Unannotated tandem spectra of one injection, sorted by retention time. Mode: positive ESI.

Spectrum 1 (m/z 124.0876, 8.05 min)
123.068 = 96
123.093 = 180
123.116 = 187
124.035 = 175
124.088 = 999

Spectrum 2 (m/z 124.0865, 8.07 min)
123.094 = 518
124.039 = 248
124.062 = 135
124.088 = 999

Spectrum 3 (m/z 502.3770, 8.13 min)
97.068 = 89
99.081 = 160
101.098 = 177
102.099 = 117
115.076 = 83
115.112 = 598
116.112 = 100
117.091 = 999
118.096 = 143
173.155 = 329
174.157 = 92
175.133 = 384
176.137 = 157
231.190 = 92
233.175 = 372
251.185 = 89
291.222 = 80
309.230 = 77
349.256 = 100
349.351 = 94
407.308 = 74
425.321 = 149

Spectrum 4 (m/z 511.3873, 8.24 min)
115.113 = 739
116.116 = 410
117.090 = 944
117.108 = 438
135.100 = 356
173.152 = 999
174.144 = 329
177.132 = 452
184.888 = 329
207.027 = 315
225.114 = 410
231.201 = 657
233.167 = 698
251.190 = 479
289.229 = 410
337.094 = 452
354.254 = 424
368.717 = 452
369.253 = 383
427.336 = 342
485.341 = 506
492.441 = 370

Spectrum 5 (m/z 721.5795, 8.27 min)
109.099 = 98
117.090 = 120
145.123 = 999
145.168 = 138
145.894 = 165
146.127 = 134
146.149 = 116
215.090 = 170
217.179 = 120
255.154 = 138
289.238 = 223
309.048 = 138
311.019 = 98
325.269 = 107
361.296 = 120
389.232 = 112
433.376 = 125
466.329 = 116
505.403 = 196
505.447 = 103
706.671 = 125
719.594 = 103

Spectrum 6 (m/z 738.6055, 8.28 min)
115.113 = 145
127.114 = 122
145.090 = 136
145.122 = 999
146.127 = 276
217.180 = 258
262.185 = 136
283.067 = 158
289.237 = 475
361.295 = 271
362.292 = 136
433.356 = 194
469.263 = 136
505.409 = 131
506.406 = 136
513.273 = 149
523.169 = 136
687.465 = 136
721.584 = 280
722.590 = 190
735.548 = 172
738.608 = 624

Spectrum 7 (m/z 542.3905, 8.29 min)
81.032 = 194
97.101 = 84
101.094 = 138
115.076 = 171
115.113 = 608
117.091 = 619
173.154 = 999
174.158 = 102
175.133 = 691
176.136 = 124
214.153 = 106
231.195 = 331
233.177 = 278
243.174 = 85
249.206 = 84
291.221 = 122
299.244 = 110
311.222 = 79
347.282 = 139
372.245 = 112
387.273 = 92
487.325 = 89

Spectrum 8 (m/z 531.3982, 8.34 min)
101.098 = 77
115.075 = 178
115.112 = 779
117.092 = 999
118.097 = 101
157.126 = 61
173.155 = 481
175.134 = 620
176.136 = 80
177.140 = 55
231.196 = 52
233.150 = 50
233.176 = 353
251.185 = 48
291.187 = 52
291.217 = 231
309.221 = 52
349.255 = 54
367.272 = 63
407.302 = 50
425.314 = 63
466.356 = 55

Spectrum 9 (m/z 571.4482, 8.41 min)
81.035 = 465
101.098 = 547
115.112 = 999
117.090 = 479
173.155 = 999
174.156 = 452
175.132 = 492
214.157 = 561
231.194 = 848
233.176 = 410
243.179 = 465
256.161 = 465
289.239 = 452
383.057 = 452
428.313 = 410
429.285 = 588
514.501 = 520
528.997 = 397
541.409 = 507
552.493 = 452
563.397 = 424
569.502 = 479

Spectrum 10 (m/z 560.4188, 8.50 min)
101.097 = 227
115.073 = 147
115.112 = 787
116.115 = 88
117.092 = 999
118.095 = 140
135.102 = 103
173.120 = 64
173.154 = 553
174.159 = 157
175.133 = 803
176.135 = 57
217.182 = 42
231.194 = 62
233.174 = 315
234.180 = 76
291.218 = 230
292.219 = 65
349.259 = 90
367.271 = 59
425.321 = 50
465.339 = 56

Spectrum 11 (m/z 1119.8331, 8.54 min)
115.112 = 517
117.092 = 164
173.154 = 999
174.160 = 98
175.133 = 189
191.163 = 126
231.197 = 314
232.200 = 93
233.177 = 181
249.206 = 175
250.210 = 89
289.236 = 198
307.247 = 131
347.281 = 132
365.285 = 74
405.328 = 67
423.331 = 104
481.365 = 81
521.407 = 70
539.413 = 73
597.451 = 92
1119.830 = 250

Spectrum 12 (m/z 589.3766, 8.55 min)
101.080 = 216
117.088 = 224
117.118 = 216
159.137 = 186
173.156 = 999
175.135 = 358
191.030 = 194
204.989 = 216
211.029 = 418
218.106 = 186
247.057 = 201
262.069 = 231
289.242 = 276
320.114 = 253
336.984 = 201
337.756 = 201
343.316 = 268
407.300 = 231
523.401 = 201
532.406 = 239
587.546 = 298
589.376 = 380

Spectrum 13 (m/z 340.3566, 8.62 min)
88.076 = 173
195.143 = 52
240.241 = 35
256.174 = 93
300.352 = 62
321.131 = 48
336.411 = 83
336.799 = 59
338.295 = 97
340.358 = 999

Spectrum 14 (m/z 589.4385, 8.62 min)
99.080 = 137
101.096 = 186
115.080 = 287
115.112 = 712
117.069 = 133
117.092 = 707
118.095 = 362
118.984 = 124
156.999 = 137
157.126 = 150
173.154 = 667
175.135 = 999
202.035 = 159
233.147 = 128
233.171 = 327
234.188 = 168
236.183 = 186
251.178 = 133
291.223 = 265
292.233 = 177
365.300 = 128
587.555 = 199

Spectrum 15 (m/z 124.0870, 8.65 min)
99.876 = 95
124.087 = 999

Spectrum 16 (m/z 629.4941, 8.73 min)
115.112 = 167
117.090 = 308
118.089 = 184
159.117 = 167
173.152 = 999
233.169 = 194
235.122 = 248
300.075 = 162
301.222 = 167
309.234 = 178
311.233 = 162
330.245 = 205
367.285 = 184
371.257 = 173
390.309 = 173
446.320 = 162
482.356 = 157
520.422 = 157
618.407 = 167
618.895 = 162
619.465 = 178
629.496 = 934

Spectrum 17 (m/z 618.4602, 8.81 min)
101.095 = 242
115.077 = 175
115.112 = 671
116.115 = 101
117.091 = 999
135.103 = 93
135.106 = 117
157.121 = 122
173.119 = 100
173.155 = 982
174.155 = 132
175.133 = 731
176.133 = 94
177.140 = 124
217.179 = 89
231.196 = 197
233.175 = 268
234.180 = 118
291.216 = 319
309.227 = 94
349.259 = 100
407.304 = 118

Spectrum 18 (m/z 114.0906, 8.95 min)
86.445 = 141
114.092 = 999

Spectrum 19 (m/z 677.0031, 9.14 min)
97.065 = 105
97.099 = 91
99.080 = 157
101.096 = 119
115.072 = 226
115.112 = 709
117.091 = 999
118.094 = 157
173.153 = 649
175.133 = 651
192.177 = 108
231.196 = 221
233.175 = 555
234.179 = 146
251.188 = 97
291.215 = 168
292.216 = 119
349.259 = 237
367.260 = 91
407.313 = 124
465.335 = 146
581.426 = 99

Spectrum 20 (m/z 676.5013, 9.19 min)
101.098 = 121
115.077 = 181
115.112 = 565
116.116 = 100
117.092 = 999
118.096 = 74
173.120 = 80
173.154 = 738
174.158 = 141
175.134 = 691
176.137 = 95
231.164 = 60
231.196 = 180
233.175 = 387
234.177 = 77
289.195 = 60
291.217 = 220
292.221 = 70
349.258 = 68
407.299 = 145
425.310 = 66
465.343 = 58

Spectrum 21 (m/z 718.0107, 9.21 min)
101.098 = 163
115.076 = 98
115.112 = 403
117.091 = 188
133.060 = 98
135.991 = 92
173.153 = 999
174.153 = 175
175.131 = 92
190.901 = 95
190.984 = 108
214.160 = 92
231.196 = 323
233.178 = 194
272.200 = 92
298.745 = 111
374.172 = 92
388.257 = 120
422.464 = 105
425.305 = 111
540.904 = 111
705.980 = 132

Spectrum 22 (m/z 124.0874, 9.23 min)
123.052 = 46
123.095 = 170
123.136 = 62
123.162 = 65
124.087 = 999

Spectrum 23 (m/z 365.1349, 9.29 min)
142.180 = 176
158.966 = 646
184.888 = 882
196.860 = 617
225.067 = 999
253.249 = 617
305.265 = 588
347.157 = 470
363.258 = 588

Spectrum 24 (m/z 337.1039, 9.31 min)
170.932 = 210
206.879 = 121
319.203 = 166
335.251 = 110
337.107 = 999

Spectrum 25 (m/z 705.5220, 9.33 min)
87.033 = 128
87.046 = 112
99.079 = 191
115.078 = 191
115.112 = 907
117.092 = 776
155.104 = 108
173.115 = 151
173.154 = 999
175.134 = 615
177.140 = 115
231.192 = 240
232.182 = 115
233.176 = 605
289.236 = 105
291.215 = 388
309.229 = 128
349.257 = 194
367.272 = 181
407.310 = 243
465.343 = 158
481.567 = 108

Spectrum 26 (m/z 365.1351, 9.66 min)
117.147 = 207
168.064 = 198
233.169 = 189
309.157 = 234
314.096 = 216
317.806 = 54
339.193 = 162
351.236 = 135
363.156 = 198
363.228 = 225
365.137 = 999

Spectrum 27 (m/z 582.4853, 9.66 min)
95.088 = 262
105.072 = 296
142.094 = 237
173.155 = 178
189.158 = 195
199.161 = 135
203.177 = 262
210.145 = 212
261.244 = 212
304.959 = 195
334.275 = 525
335.283 = 152
352.279 = 119
365.132 = 169
390.317 = 110
415.129 = 186
514.424 = 135
530.373 = 161
562.519 = 195
575.573 = 127
580.356 = 135
582.485 = 999

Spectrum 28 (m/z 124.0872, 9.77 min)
101.408 = 234
124.087 = 999

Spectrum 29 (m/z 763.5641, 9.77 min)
101.110 = 208
115.074 = 175
115.112 = 636
117.092 = 999
118.097 = 182
173.153 = 578
174.123 = 260
174.161 = 260
175.049 = 253
175.134 = 539
208.889 = 175
227.200 = 182
228.203 = 175
231.193 = 201
233.177 = 318
349.265 = 188
370.245 = 221
394.958 = 253
425.326 = 182
447.292 = 188
602.434 = 195
760.867 = 195

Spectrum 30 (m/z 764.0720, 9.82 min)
101.096 = 294
115.112 = 789
117.090 = 999
145.123 = 243
157.131 = 269
173.154 = 898
174.161 = 453
175.132 = 756
204.167 = 285
227.214 = 243
231.197 = 361
233.177 = 504
234.189 = 260
257.160 = 277
291.225 = 269
309.249 = 252
497.337 = 277
561.444 = 302
711.392 = 260
727.525 = 277
748.518 = 260
749.544 = 302

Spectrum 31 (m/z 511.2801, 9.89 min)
102.095 = 272
113.097 = 232
137.139 = 160
142.914 = 168
142.938 = 999
144.938 = 232
160.951 = 200
179.138 = 112
190.895 = 240
216.928 = 232
218.930 = 264
253.214 = 240
276.800 = 272
342.944 = 128
349.983 = 224
442.314 = 152
445.213 = 192
463.804 = 304
508.582 = 128
511.277 = 272

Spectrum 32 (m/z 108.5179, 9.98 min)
87.007 = 464
92.949 = 324
96.009 = 422
98.013 = 577
98.964 = 267
100.011 = 352
101.012 = 999

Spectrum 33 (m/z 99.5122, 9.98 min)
79.020 = 724
84.946 = 500
84.972 = 974
88.006 = 899
89.006 = 874
90.948 = 500
97.010 = 999
98.006 = 724

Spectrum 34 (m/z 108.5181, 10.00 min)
79.016 = 553
86.942 = 369
87.005 = 553
89.963 = 307
90.949 = 446
92.949 = 353
97.009 = 492
97.938 = 599
98.015 = 999
100.014 = 569

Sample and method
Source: Homo sapiens
Instrument: maXis
Clinical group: healthy
Method: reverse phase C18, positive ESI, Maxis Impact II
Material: skin swab, armpit
Time: Week 9
Study: Lululemon clothes study
Tags: clothes, beauty
